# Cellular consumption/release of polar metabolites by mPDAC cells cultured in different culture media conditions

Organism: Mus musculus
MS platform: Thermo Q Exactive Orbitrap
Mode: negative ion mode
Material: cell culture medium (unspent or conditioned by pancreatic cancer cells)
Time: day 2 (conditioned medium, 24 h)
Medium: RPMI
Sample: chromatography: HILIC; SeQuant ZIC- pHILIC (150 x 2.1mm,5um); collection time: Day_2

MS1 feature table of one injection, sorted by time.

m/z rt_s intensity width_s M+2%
266.806 544 9.2e4 16 -
337.901 544 8.0e4 10 -
414.879 544 6.9e4 8 -
145.052 544 6.5e4 17 -
256.238 544 5.8e4 17 -
115.964 544 5.3e4 16 -
506.352 544 4.7e4 5 -
189.079 544 4.7e4 11 -
86.021 544 4.4e4 23 -
259.923 544 4.2e4 6 -
340.936 544 4.2e4 20 -
179.924 544 4.0e4 26 -
74.203 544 3.4e4 5 -
254.940 546 1.6e5 11 -
132.887 546 1.3e5 12 -
234.933 546 1.1e5 11 -
251.947 546 1.0e5 12 -
316.083 546 9.1e4 13 -
132.947 546 7.9e4 7 -
334.915 546 7.7e4 8 -
257.927 546 6.8e4 14 -
157.909 546 6.6e4 8 -
211.939 546 5.1e4 10 -
380.909 546 5.0e4 7 -
74.220 546 5.0e4 13 -
119.313 546 4.6e4 11 -
71.795 546 4.2e4 8 -
86.409 546 4.2e4 16 -
113.812 546 3.6e4 7 -
276.934 547 2.2e5 13 -
96.982 547 2.1e5 15 -
121.034 547 1.0e5 15 -
208.847 547 9.9e4 18 -
197.960 547 9.5e4 11 -
137.893 547 7.3e4 24 -
356.918 547 7.2e4 7 -
423.940 547 6.9e4 25 -
92.470 547 6.6e4 16 -
236.930 547 6.3e4 6 -
74.209 547 5.1e4 20 -
316.905 547 5.0e4 7 -
260.919 547 4.7e4 7 -
74.207 547 4.6e4 16 -
85.188 547 4.5e4 41 -
85.191 547 4.2e4 19 -
237.872 547 4.2e4 6 -
134.866 548 2.1e5 26 -
162.840 548 1.6e5 13 -
74.941 548 1.4e5 8 -
246.059 548 1.3e5 17 -
98.959 548 1.2e5 16 -
315.908 548 1.1e5 10 -
340.974 548 9.8e4 10 -
123.990 548 7.0e4 19 -
167.026 548 6.5e4 10 -
136.937 548 5.9e4 16 -
188.451 548 5.5e4 10 -
85.202 548 5.3e4 20 -
271.321 548 5.1e4 26 -
108.137 548 5.0e4 21 -
90.031 548 4.5e4 13 -
85.251 548 4.4e4 13 -
79.106 548 4.2e4 20 -
82.637 548 4.2e4 23 -
74.238 548 4.1e4 11 -
523.379 549 9.2e4 18 -
85.197 549 8.2e4 17 -
159.461 549 7.9e4 17 -
212.841 549 7.1e4 13 -
155.912 549 7.1e4 8 -
98.955 549 6.9e4 12 -
753.675 549 6.7e4 15 -
206.045 549 6.3e4 13 -
224.275 549 6.0e4 7 -
80.976 549 5.9e4 11 -
165.602 549 5.6e4 23 -
115.603 549 5.5e4 17 -
85.173 549 5.3e4 8 -
176.458 549 5.0e4 20 -
197.527 549 4.8e4 32 -
74.213 549 4.8e4 10 -
159.527 549 4.4e4 19 -
158.588 549 4.3e4 29 -
98.961 550 1.1e5 13 -
350.366 550 6.9e4 19 -
668.055 550 6.7e4 10 -
216.295 550 6.4e4 25 -
245.159 550 6.4e4 20 -
98.812 550 6.3e4 11 -
248.056 550 5.8e4 7 -
232.614 550 5.4e4 21 -
117.436 550 5.1e4 12 -
264.923 550 4.5e4 53 -
167.004 550 4.5e4 46 -
72.690 550 4.3e4 20 -
125.902 550 4.3e4 37 -
75.477 550 4.1e4 19 -
320.557 550 4.0e4 36 -
89.206 550 4.0e4 27 -
159.520 552 1.7e5 18 -
136.864 552 1.2e5 23 -
85.013 552 1.0e5 13 -
201.804 552 9.7e4 13 -
74.962 552 9.1e4 20 -
662.387 552 8.4e4 19 -
294.403 552 8.3e4 11 -
340.964 552 7.5e4 14 -
350.359 552 7.4e4 20 -
159.578 552 7.4e4 20 -
98.806 552 5.7e4 21 -
146.692 552 5.1e4 23 -
152.924 552 4.8e4 25 -
130.846 552 4.5e4 32 -
87.592 552 4.1e4 24 -
126.590 552 3.5e4 8 -
181.100 552 3.4e4 24 -
215.026 553 2.1e5 5 -
160.843 553 1.3e5 17 -
865.157 553 9.6e4 8 -
668.079 553 9.3e4 9 -
154.882 553 8.7e4 19 -
668.569 553 8.5e4 8 -
167.019 553 7.8e4 9 -
206.212 553 7.7e4 7 -
384.523 553 7.3e4 20 -
121.984 553 7.0e4 14 -
137.976 553 6.7e4 11 -
898.728 553 6.2e4 9 -
97.521 553 6.2e4 21 -
184.704 553 6.0e4 23 -
192.245 553 5.9e4 8 -
92.471 553 5.9e4 13 -
436.949 553 5.7e4 14 -
301.903 553 5.7e4 25 -
85.193 553 5.7e4 14 -
88.799 553 5.6e4 20 -
168.752 553 5.5e4 26 -
211.732 553 4.9e4 38 -
81.553 553 4.5e4 21 -
541.273 553 4.4e4 19 -
74.843 553 4.2e4 23 -
173.091 553 4.2e4 27 -
78.090 553 3.6e4 31 -
74.228 553 3.4e4 12 -
282.035 554 1.9e5 7 -
135.896 554 1.7e5 23 -
150.891 554 1.5e5 26 -
638.060 554 1.3e5 12 -
98.957 554 1.2e5 17 -
325.029 554 1.1e5 6 -
396.987 554 1.1e5 12 -
166.027 554 1.0e5 19 -
220.015 554 1.0e5 19 -
241.031 554 9.4e4 8 -
88.005 554 8.8e4 18 -
192.244 554 7.5e4 21 -
152.873 554 7.3e4 16 -
256.743 554 7.1e4 21 -
586.760 554 7.0e4 14 -
469.738 554 6.9e4 21 -
136.086 554 6.8e4 18 -
464.177 554 6.8e4 15 -
250.850 554 6.4e4 27 -
144.137 554 6.3e4 19 -
149.317 554 6.2e4 23 -
109.795 554 6.2e4 23 -
138.012 554 6.2e4 9 -
94.773 554 6.1e4 9 -
360.014 554 6.0e4 8 -
138.031 554 6.0e4 8 -
104.413 554 5.8e4 17 -
360.116 554 5.8e4 23 -
76.960 554 5.6e4 15 -
201.636 554 5.5e4 7 -
114.057 554 5.5e4 15 -
162.539 554 5.1e4 25 -
128.692 554 5.0e4 26 -
71.795 554 4.9e4 8 -
88.780 554 4.3e4 12 -
152.012 554 3.9e4 6 -
75.796 554 3.4e4 17 -
135.069 555 2.3e5 17 -
217.020 555 2.1e5 14 -
96.960 555 1.5e5 7 -
169.835 555 1.4e5 11 -
397.096 555 1.2e5 9 -
222.048 555 1.0e5 15 -
132.901 555 8.4e4 26 -
553.780 555 7.9e4 6 -
118.953 555 7.6e4 25 -
289.052 555 7.1e4 9 -
294.401 555 6.3e4 20 -
753.660 555 5.7e4 12 -
395.753 555 5.2e4 22 -
80.141 555 4.5e4 14 -
96.373 555 4.4e4 5 -
220.051 556 2.1e5 31 -
258.984 556 1.4e5 12 -
170.835 556 1.2e5 17 -
171.833 556 7.5e4 25 -
